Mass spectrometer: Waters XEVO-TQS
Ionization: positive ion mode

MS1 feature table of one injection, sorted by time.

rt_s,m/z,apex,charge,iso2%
270,58.627,2.7e7,-,-
270,60.164,2.4e7,-,-
270,58.563,2.3e7,-,-
270,60.356,1.8e7,-,-
270,59.459,1.2e7,-,-
270,58.434,9.4e6,-,-
270,55.873,9.2e6,-,-
270,56.193,8.7e6,-,-
270,56.321,8.0e6,-,-
270,58.370,6.8e6,-,-
270,179.858,5.9e6,-,-
270,83.092,4.9e6,-,-
270,144.124,4.8e6,-,-
270,222.187,4.8e6,-,-
270,222.123,4.7e6,-,-
270,58.242,3.8e6,-,-
270,453.787,3.6e6,-,-
270,82.772,3.6e6,-,-
270,110.631,3.2e6,-,-
270,82.708,2.9e6,-,-
270,173.967,2.4e6,-,-
270,270.469,2.4e6,-,-
270,250.811,2.3e6,-,-
270,173.903,2.1e6,-,-
272,59.075,4.4e7,-,-
272,58.883,4.1e7,-,-
272,58.947,4.0e7,-,-
272,145.469,2.8e7,-,-
272,59.523,1.6e7,-,-
272,144.316,1.3e7,-,-
272,56.065,1.1e7,-,-
272,55.937,1.0e7,-,-
272,55.745,9.4e6,-,-
272,55.809,9.2e6,-,-
272,56.129,9.2e6,-,-
272,55.681,8.6e6,-,-
272,146.302,8.0e6,-,-
272,55.616,7.8e6,-,-
272,453.083,5.4e6,-,-
272,453.723,4.5e6,-,-
272,285.325,4.0e6,-,-
272,221.739,3.9e6,-,-
272,278.538,3.8e6,-,-
272,197.149,3.1e6,-,-
272,144.060,3.0e6,-,-
272,130.163,3.0e6,-,-
272,147.775,2.8e6,-,-
272,164.553,2.5e6,-,-
272,184.597,2.4e6,-,-
272,454.043,2.4e6,-,-
272,147.583,2.2e6,-,-
272,73.934,2.2e6,-,-
272,454.556,2.0e6,-,-
274,453.019,6.3e6,-,-
274,453.467,5.6e6,-,-
274,60.740,4.3e6,-,-
274,268.484,3.4e6,-,-
274,285.453,3.0e6,-,-
274,250.683,2.8e6,-,-
274,253.116,2.7e6,-,-
274,337.127,2.4e6,-,-
276,251.195,2.6e6,-,-
276,172.046,2.2e6,-,-
278,140.090,7.4e6,-,-
278,140.026,7.3e6,-,-
278,139.706,6.3e6,-,-
278,140.218,5.5e6,-,-
278,189.080,3.0e6,-,-
280,270.021,7.1e6,-,-
280,139.898,6.9e6,-,-
280,269.893,6.8e6,-,-
280,270.085,5.9e6,-,-
280,140.282,5.2e6,-,-
280,266.115,2.7e6,-,-
282,452.891,7.9e6,-,-
282,267.460,5.9e6,-,-
282,452.955,5.1e6,-,-
282,226.670,3.9e6,-,-
282,161.415,3.7e6,-,-
282,452.827,3.6e6,-,-
282,251.131,2.9e6,-,-
287,226.606,3.1e6,-,-
287,250.939,2.8e6,-,-
289,59.139,4.3e7,-,-
289,59.331,3.5e7,-,-
289,59.908,2.3e7,-,-
289,179.474,2.1e7,-,-
289,59.651,2.0e7,-,-
289,58.499,1.6e7,-,-
289,60.356,1.5e7,-,-
289,179.538,1.3e7,-,-
289,162.312,1.2e7,-,-
289,55.937,1.2e7,-,-
289,181.523,9.7e6,-,-
289,179.602,9.3e6,-,-
289,58.434,8.9e6,-,-
289,55.552,7.5e6,-,-
289,180.371,6.1e6,-,-
289,82.964,5.6e6,-,-
289,265.731,4.4e6,-,-
